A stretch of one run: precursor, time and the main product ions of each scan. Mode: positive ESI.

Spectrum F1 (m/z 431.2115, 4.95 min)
mz,intensity
111.056,70
117.090,94
129.056,211
133.066,999
133.093,95
134.069,75
152.087,86
180.962,88
202.107,74
297.135,555
298.140,89
320.040,127
327.141,57
357.854,82
368.886,112
369.887,69
382.967,80
396.290,62

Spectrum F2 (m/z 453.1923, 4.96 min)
mz,intensity
89.060,89
117.091,92
171.136,55
186.078,54
198.941,103
202.111,74
236.964,67
238.161,62
275.962,130
285.182,62
310.914,116
320.096,88
328.195,100
367.377,104
408.842,129
419.245,65
434.750,107
453.188,999

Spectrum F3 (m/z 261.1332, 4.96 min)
mz,intensity
203.922,73
221.031,73
225.015,23
235.073,101
261.131,999

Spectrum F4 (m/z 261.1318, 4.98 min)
mz,intensity
215.897,24
238.910,73
244.034,95
261.132,999

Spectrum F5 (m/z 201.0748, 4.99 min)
mz,intensity
176.971,80
177.094,166
193.952,109
201.074,999

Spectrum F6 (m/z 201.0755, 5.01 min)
mz,intensity
173.129,55
183.979,106
186.215,13
201.075,999

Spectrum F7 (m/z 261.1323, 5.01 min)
mz,intensity
178.933,103
220.977,137
221.010,94
232.906,15
256.931,80
261.133,999

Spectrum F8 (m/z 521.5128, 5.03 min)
mz,intensity
103.075,212
110.108,149
127.081,163
147.103,291
158.091,165
180.107,149
205.146,139
285.174,190
322.192,174
347.902,142
484.878,138
498.488,283
499.491,343
504.278,165
506.822,159
507.502,999
510.498,170
516.510,231

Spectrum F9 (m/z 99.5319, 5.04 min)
mz,intensity
79.019,519
82.014,463
87.004,649
87.079,102
88.024,604
97.029,999

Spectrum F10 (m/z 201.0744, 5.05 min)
mz,intensity
117.965,95
164.943,49
183.045,112
184.969,52
198.941,139
201.075,999

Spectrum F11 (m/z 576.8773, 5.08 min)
mz,intensity
89.058,272
103.076,999
117.090,998
117.108,228
131.073,243
131.111,278
133.086,465
147.103,780
161.117,221
173.098,319
177.113,330
185.083,192
191.126,356
203.136,305
205.145,322
235.147,199
381.257,222
480.086,191

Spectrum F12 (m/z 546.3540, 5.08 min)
mz,intensity
89.062,337
103.074,355
104.077,353
117.091,999
133.084,929
147.103,886
175.141,317
177.117,633
205.146,474
209.135,373
221.139,425
248.135,330
293.195,342
358.337,435
368.914,366
383.848,309
384.191,337
544.300,379

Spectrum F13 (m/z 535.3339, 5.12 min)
mz,intensity
97.103,72
103.078,172
117.090,62
124.116,60
133.089,75
147.100,80
169.081,61
249.171,65
253.155,88
309.188,74
339.781,79
473.244,73
488.817,69
491.887,77
531.034,97
532.336,63
532.839,163
535.327,999

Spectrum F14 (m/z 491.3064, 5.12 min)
mz,intensity
95.068,101
143.058,119
145.112,85
177.113,97
195.094,92
202.114,109
239.150,123
277.007,83
325.082,99
333.130,102
420.846,110
446.501,96
451.232,85
464.289,95
488.304,204
488.831,83
489.303,134
491.300,999

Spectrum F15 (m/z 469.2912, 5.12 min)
mz,intensity
119.027,144
133.088,136
136.081,150
147.101,124
189.046,133
193.125,114
197.047,107
209.128,156
260.163,167
275.113,112
293.906,163
341.235,107
345.362,114
358.067,105
363.327,141
437.931,107
467.278,131
469.288,999

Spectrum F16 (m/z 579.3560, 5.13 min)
mz,intensity
131.104,222
134.090,134
135.141,144
147.104,313
177.115,180
189.049,144
253.165,193
263.185,147
311.197,126
359.244,166
423.274,176
428.850,154
437.837,128
508.320,205
539.735,160
561.328,172
576.875,311
579.357,999

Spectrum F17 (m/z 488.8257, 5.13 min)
mz,intensity
103.075,999
117.091,483
131.108,195
161.120,169
230.147,207
260.184,166
280.901,213
289.179,180
302.913,229
305.129,175
312.214,195
319.908,162
371.235,170
382.830,201
403.232,175
405.872,166
450.319,165
487.310,195

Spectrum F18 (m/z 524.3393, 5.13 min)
mz,intensity
103.077,655
111.082,479
117.089,550
133.085,751
177.161,403
254.974,479
271.151,399
330.850,374
363.237,390
392.282,453
398.876,407
407.874,382
423.472,466
435.954,382
453.512,479
498.478,470
507.489,999
522.367,458

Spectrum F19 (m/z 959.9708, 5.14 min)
mz,intensity
117.093,50
407.357,85
629.020,55
683.382,46
745.092,61
746.188,78
759.124,80
803.100,51
856.243,46
860.066,52
868.619,52
878.608,71
899.207,64
921.583,53
923.025,73
925.630,47
950.007,75
959.966,999

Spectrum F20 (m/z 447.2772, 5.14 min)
mz,intensity
89.066,225
117.094,224
117.151,145
162.102,206
193.146,151
195.093,143
223.147,160
251.183,143
273.030,199
277.090,202
337.878,216
358.861,174
359.881,250
404.884,159
415.396,143
423.205,168
423.424,168
447.274,999

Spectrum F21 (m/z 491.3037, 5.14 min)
mz,intensity
117.089,122
127.074,125
161.117,129
289.184,120
301.156,157
307.899,155
388.810,122
389.865,166
398.849,128
440.824,164
443.834,118
452.829,120
457.806,241
458.826,176
473.300,184
481.310,137
488.306,128
491.300,999

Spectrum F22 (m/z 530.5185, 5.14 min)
mz,intensity
117.094,402
117.109,338
133.087,381
147.098,437
281.842,294
303.825,329
333.377,326
384.876,268
404.446,361
433.942,253
474.770,335
493.818,300
498.498,999
499.002,318
500.276,297
507.502,868
512.142,381
519.318,303

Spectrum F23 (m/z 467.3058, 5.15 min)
mz,intensity
101.057,690
103.078,673
117.091,999
131.112,548
133.087,548
175.029,570
179.134,538
181.085,532
281.197,461
345.365,505
350.405,505
392.832,521
409.290,614
430.244,516
450.889,478
451.196,494
464.874,521
465.275,478

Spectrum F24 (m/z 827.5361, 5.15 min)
mz,intensity
241.141,65
359.914,55
565.785,70
586.257,57
586.724,67
605.770,65
607.753,63
609.705,57
609.750,74
614.735,60
615.740,68
662.258,57
679.223,55
687.139,61
761.699,93
824.503,64
825.982,134
827.535,999

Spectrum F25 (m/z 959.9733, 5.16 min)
mz,intensity
184.072,67
293.133,49
380.221,77
390.251,78
552.146,60
610.226,67
655.233,60
690.687,57
705.180,89
706.637,63
810.478,52
822.004,58
849.600,56
857.833,55
874.438,65
901.744,52
957.915,50
959.961,999

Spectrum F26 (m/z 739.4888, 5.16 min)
mz,intensity
303.107,604
389.958,923
425.217,739
429.348,671
460.980,571
475.747,999
493.202,705
495.415,563
497.027,529
532.234,705
564.855,596
572.363,579
608.354,898
644.900,680
695.416,839
700.711,697
737.180,571
737.445,554

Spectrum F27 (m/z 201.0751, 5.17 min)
mz,intensity
159.105,221
160.966,117
162.005,125
167.066,54
174.056,115
177.953,109
184.977,139
195.014,110
201.073,999

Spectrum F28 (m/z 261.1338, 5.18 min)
mz,intensity
184.943,102
191.024,121
193.945,79
225.059,81
239.047,61
250.953,71
261.135,999

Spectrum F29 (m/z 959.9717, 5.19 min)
mz,intensity
392.835,229
438.238,267
482.156,412
543.068,206
547.206,336
614.240,255
652.893,259
656.065,301
658.075,393
688.087,198
775.335,271
776.839,164
849.009,198
855.101,259
870.586,339
909.762,179
912.146,275
959.960,999

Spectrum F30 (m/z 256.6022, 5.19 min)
mz,intensity
107.087,182
119.087,113
135.081,772
155.003,284
160.044,166
166.997,281
178.061,334
181.943,194
226.118,163
228.103,163
233.043,228
236.085,647
245.092,999
245.230,168
246.307,199
247.090,120
254.100,797
254.974,135

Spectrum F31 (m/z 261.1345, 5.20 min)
mz,intensity
239.020,100
257.957,71
258.134,40
261.132,999

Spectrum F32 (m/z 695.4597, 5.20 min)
mz,intensity
103.075,107
133.084,120
147.104,253
165.111,173
179.124,134
251.196,140
277.079,111
321.228,153
383.777,110
437.195,128
469.287,116
487.787,155
622.395,122
630.895,106
646.405,112
693.417,180
693.939,317
695.456,999

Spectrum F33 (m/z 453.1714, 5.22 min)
mz,intensity
87.084,181
103.075,286
147.100,206
160.116,151
177.042,127
177.117,133
209.137,127
219.107,145
302.874,203
306.136,157
335.137,151
342.822,208
348.210,185
377.884,132
393.184,160
412.015,150
426.832,157
453.165,999

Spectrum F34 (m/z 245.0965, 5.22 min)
mz,intensity
136.083,149
173.012,219
222.026,118
227.932,88
236.092,42
241.071,46
245.096,999

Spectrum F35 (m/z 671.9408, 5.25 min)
mz,intensity
103.077,743
117.089,647
131.107,312
133.087,250
143.105,218
147.099,356
161.115,266
191.125,266
345.186,223
396.311,189
397.293,189
405.235,185
405.263,187
518.809,218
654.683,189
669.471,347
669.965,294
671.937,999

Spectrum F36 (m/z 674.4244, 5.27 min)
mz,intensity
103.076,61
117.091,108
123.119,54
133.084,146
138.095,54
152.992,51
177.112,67
235.153,53
273.828,58
275.141,54
331.329,51
398.902,50
554.865,52
565.957,49
671.405,85
671.929,249
672.431,93
674.416,999

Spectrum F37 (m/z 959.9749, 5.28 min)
mz,intensity
176.025,933
216.893,754
328.970,547
427.909,603
449.161,660
568.741,631
653.039,377
679.001,490
712.681,717
736.455,669
781.219,405
853.850,999
866.622,631
875.098,528
934.108,641
953.230,547
957.660,613
958.009,453

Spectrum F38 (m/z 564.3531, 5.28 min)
mz,intensity
89.059,40
89.104,29
103.076,136
117.089,131
133.087,78
147.108,41
161.119,127
249.162,28
325.850,28
341.233,36
387.241,30
393.821,28
439.510,34
460.319,33
561.341,80
561.870,55
562.360,79
564.349,999

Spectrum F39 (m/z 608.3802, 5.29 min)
mz,intensity
103.077,140
117.091,67
131.104,45
147.103,127
161.118,41
173.099,42
175.138,54
177.114,73
205.137,52
304.174,39
305.162,38
345.194,40
449.014,38
449.822,42
475.338,42
605.886,155
606.400,154
608.374,999

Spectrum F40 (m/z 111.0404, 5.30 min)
mz,intensity
88.023,999
89.022,277
91.916,93
97.025,638
97.051,93
99.014,236

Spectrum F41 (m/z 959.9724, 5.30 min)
mz,intensity
95.008,81
376.335,60
513.830,80
542.526,83
574.360,84
606.271,79
670.378,114
718.166,49
750.701,42
750.929,65
759.986,59
766.162,79
801.651,54
825.978,67
839.667,72
852.805,93
907.603,50
959.967,999

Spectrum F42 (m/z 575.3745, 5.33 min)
mz,intensity
101.060,291
102.062,286
117.091,890
132.110,310
133.066,300
147.101,999
161.118,324
177.117,601
177.145,280
203.117,351
206.166,286
226.893,248
227.154,346
246.142,248
352.849,270
412.264,286
451.323,313
496.187,305

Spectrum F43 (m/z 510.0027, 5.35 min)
mz,intensity
89.061,799
103.075,553
117.092,535
131.070,310
131.106,557
133.086,310
165.097,335
177.110,310
250.919,335
256.969,298
259.165,350
350.788,320
385.179,289
451.493,627
498.494,590
498.659,366
507.494,999
508.283,384

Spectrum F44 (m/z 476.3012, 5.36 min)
mz,intensity
103.074,178
113.059,97
117.089,140
131.104,103
163.107,103
191.132,102
216.137,118
223.135,100
283.161,114
300.182,102
310.927,110
346.321,162
353.874,118
377.924,183
389.808,106
473.308,185
473.808,169
476.295,999

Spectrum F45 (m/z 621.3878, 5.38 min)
mz,intensity
225.136,69
274.943,78
311.941,69
334.352,66
370.327,70
390.847,82
390.998,68
413.962,76
416.967,66
430.204,83
432.340,70
439.790,91
478.308,69
482.972,76
489.289,72
504.756,85
547.769,87
621.385,999

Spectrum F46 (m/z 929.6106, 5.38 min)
mz,intensity
117.088,56
295.156,62
312.092,55
385.027,57
575.315,49
637.759,48
648.973,112
680.913,83
700.736,80
725.958,58
728.856,59
756.649,113
789.635,69
856.630,59
912.628,43
924.681,65
925.671,93
929.601,999

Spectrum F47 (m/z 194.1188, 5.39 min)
mz,intensity
140.957,362
149.063,50
167.071,422
174.991,255
176.978,466
194.115,999

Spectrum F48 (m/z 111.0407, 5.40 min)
mz,intensity
82.951,276
87.004,77
88.024,960
91.028,999
96.012,624
97.032,591
97.128,265
99.008,789
100.037,662
108.928,61

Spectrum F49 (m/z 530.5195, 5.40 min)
mz,intensity
103.071,242
105.086,332
109.073,283
133.088,999
177.118,291
183.143,410
216.132,330
376.864,355
393.134,240
443.238,250
461.813,311
469.269,265
480.490,278
498.485,278
501.496,293
507.491,245
509.960,309
519.009,386

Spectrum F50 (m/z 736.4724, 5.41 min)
mz,intensity
101.062,312
103.076,865
104.089,350
117.094,999
131.107,579
132.109,309
147.103,385
161.120,372
191.128,420
219.131,309
219.154,420
373.221,277
499.006,375
548.335,315
556.730,331
648.373,496
655.375,283
733.462,309

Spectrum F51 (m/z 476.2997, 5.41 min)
mz,intensity
101.060,523
103.076,999
115.008,470
133.080,715
147.107,582
202.160,582
216.131,569
253.177,503
263.082,629
295.232,576
378.262,920
387.869,582
403.233,476
433.788,490
435.251,953
435.854,496
473.342,728
474.294,516

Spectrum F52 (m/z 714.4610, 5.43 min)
mz,intensity
103.074,267
117.093,820
118.082,221
147.103,999
161.119,671
175.076,205
205.143,244
228.126,202
297.189,223
337.228,209
367.238,211
422.767,232
480.114,360
502.123,283
639.412,251
711.438,332
712.395,402
712.918,374

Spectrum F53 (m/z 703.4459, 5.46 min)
mz,intensity
91.095,93
117.092,184
177.114,154
203.095,127
241.159,80
431.858,74
448.800,100
450.822,108
465.852,78
506.280,74
567.079,89
568.357,105
633.880,120
677.418,96
678.420,120
700.960,109
701.466,229
703.436,999

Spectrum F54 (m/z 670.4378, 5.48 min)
mz,intensity
85.064,500
87.082,453
103.075,620
117.090,999
147.100,615
153.100,435
190.149,550
195.110,879
232.145,449
238.150,615
245.160,495
263.007,435
297.144,421
355.237,435
357.190,490
419.228,472
509.783,601
557.086,629

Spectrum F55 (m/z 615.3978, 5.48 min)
mz,intensity
103.075,554
132.102,276
133.086,285
147.107,685
161.116,593
189.130,344
231.139,329
234.172,314
294.910,299
374.446,353
475.280,317
505.297,294
508.539,341
538.358,273
595.027,276
607.244,288
612.901,999
613.404,848

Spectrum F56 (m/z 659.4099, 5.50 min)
mz,intensity
89.057,130
103.079,138
133.087,112
147.098,103
148.104,122
161.117,188
249.163,118
279.159,139
419.236,145
432.944,123
478.246,107
511.704,103
528.168,110
656.355,140
656.404,151
656.918,236
657.435,274
659.412,999

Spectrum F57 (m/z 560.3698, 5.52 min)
mz,intensity
89.063,177
99.065,188
103.074,999
117.094,816
118.093,180
131.108,273
133.087,688
144.085,191
147.104,362
161.117,737
175.133,361
177.113,331
191.125,284
205.147,201
233.189,226
260.152,221
405.258,198
558.324,180

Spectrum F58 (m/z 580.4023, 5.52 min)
mz,intensity
87.084,264
103.077,999
117.093,367
131.103,212
133.087,332
147.099,512
161.118,358
194.124,189
239.129,230
250.199,207
279.701,232
283.177,187
290.911,305
313.207,216
331.988,208
360.364,208
535.860,201
546.751,185

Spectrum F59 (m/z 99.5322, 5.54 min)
mz,intensity
88.024,743
90.006,451
91.026,999
97.006,760

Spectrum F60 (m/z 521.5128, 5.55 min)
mz,intensity
147.103,217
191.130,238
199.097,151
224.891,166
282.895,141
294.828,155
306.668,160
319.687,151
431.956,156
436.313,138
451.491,214
498.496,399
507.500,999
507.992,188
510.510,146
516.492,191
517.989,159
519.351,260

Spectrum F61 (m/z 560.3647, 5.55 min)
mz,intensity
87.060,351
89.058,384
103.076,660
117.092,545
131.110,369
147.100,999
175.131,463
177.112,581
180.103,306
219.158,306
236.180,442
241.140,312
241.996,315
383.818,366
394.925,309
465.275,300
537.325,345
558.316,300

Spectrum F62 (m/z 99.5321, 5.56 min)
mz,intensity
82.014,530
87.003,541
88.024,999
91.031,409

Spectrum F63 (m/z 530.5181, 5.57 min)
mz,intensity
103.072,119
131.099,131
133.088,203
135.068,128
175.098,138
229.928,124
296.196,111
317.160,152
445.307,146
495.403,132
498.506,177
506.749,142
507.494,348
511.010,146
513.796,120
527.327,468
527.830,999
528.338,237

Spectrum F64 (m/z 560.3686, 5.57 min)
mz,intensity
103.077,470
117.089,536
133.085,295
147.097,398
148.107,371
175.130,405
177.110,999
191.128,759
219.165,312
267.074,288
326.703,398
348.945,326
449.926,398
477.254,384
529.460,577
546.534,357
548.951,340
558.813,292

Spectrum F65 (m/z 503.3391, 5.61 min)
mz,intensity
90.063,400
103.076,999
117.093,414
131.105,599
133.088,649
147.099,992
161.115,435
195.130,375
205.146,706
209.138,428
210.012,396
329.884,435
337.222,378
388.254,371
410.980,375
435.267,410
464.910,435
472.129,392

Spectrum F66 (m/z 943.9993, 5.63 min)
mz,intensity
103.075,21
240.135,23
268.263,22
441.020,18
473.043,23
514.291,17
541.232,19
555.773,18
654.342,25
664.710,26
715.696,19
807.352,26
819.331,22
835.271,18
895.092,18
940.983,20
941.689,18
943.992,999

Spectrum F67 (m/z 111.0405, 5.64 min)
mz,intensity
79.017,314
88.025,999
93.941,273
97.031,457
98.868,75
99.878,71
100.008,105

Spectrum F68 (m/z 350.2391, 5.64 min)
mz,intensity
95.084,31
99.047,43
140.038,999
141.037,35
142.033,42
242.903,51
243.024,59
312.081,63
312.886,46
314.093,32
320.883,49
321.365,38
331.886,43
332.316,42
332.925,37
338.898,53
350.234,476

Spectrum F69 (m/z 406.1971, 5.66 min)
mz,intensity
250.007,56
262.869,82
271.196,61
286.162,43
315.342,58
319.903,63
330.164,43
337.276,57
357.860,43
368.882,81
385.197,66
387.828,51
388.185,378
388.888,50
389.185,193
396.343,77
397.192,56
406.193,999

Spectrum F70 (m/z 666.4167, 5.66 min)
mz,intensity
103.080,125
117.091,157
147.106,73
202.087,77
205.142,68
213.186,94
247.153,78
304.232,81
315.182,72
339.220,68
343.208,120
371.244,77
447.291,89
447.317,96
504.550,78
663.938,230
664.443,132
666.411,999

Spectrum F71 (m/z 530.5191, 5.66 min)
mz,intensity
171.975,261
199.167,202
231.149,228
305.125,235
347.854,230
359.205,197
384.206,184
413.797,360
434.859,210
441.334,210
463.005,202
466.813,246
498.497,513
507.495,999
513.222,194
517.021,184
521.313,217
527.319,217

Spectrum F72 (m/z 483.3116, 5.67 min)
mz,intensity
75.072,764
90.063,651
101.056,598
147.101,726
177.141,552
224.160,999
246.134,931
334.322,666
363.114,628
373.231,712
396.856,689
404.332,628
410.713,658
410.841,666
421.227,613
435.873,749
465.970,606
481.291,636

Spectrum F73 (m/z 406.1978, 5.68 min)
mz,intensity
123.117,64
176.099,89
205.918,91
268.247,93
276.884,66
349.827,77
352.865,89
368.350,81
369.879,62
370.884,65
385.006,77
386.889,61
388.184,434
388.894,172
389.193,145
391.882,86
396.859,99
406.194,999

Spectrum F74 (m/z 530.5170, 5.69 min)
mz,intensity
101.095,285
123.120,400
169.049,294
313.884,300
316.940,253
348.157,250
389.171,291
395.488,247
472.776,311
474.476,235
477.306,285
487.360,241
498.483,232
505.432,235
507.495,999
510.003,253
519.506,370
524.274,341

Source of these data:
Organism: Homo sapiens
Instrument: maXis
Clinical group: healthy
Method: C18 reverse phase, ESI positive, maXis
Material: facial skin swab
Extract: ethanol-water 1:1
Title: Shiseido skin samples
MassIVE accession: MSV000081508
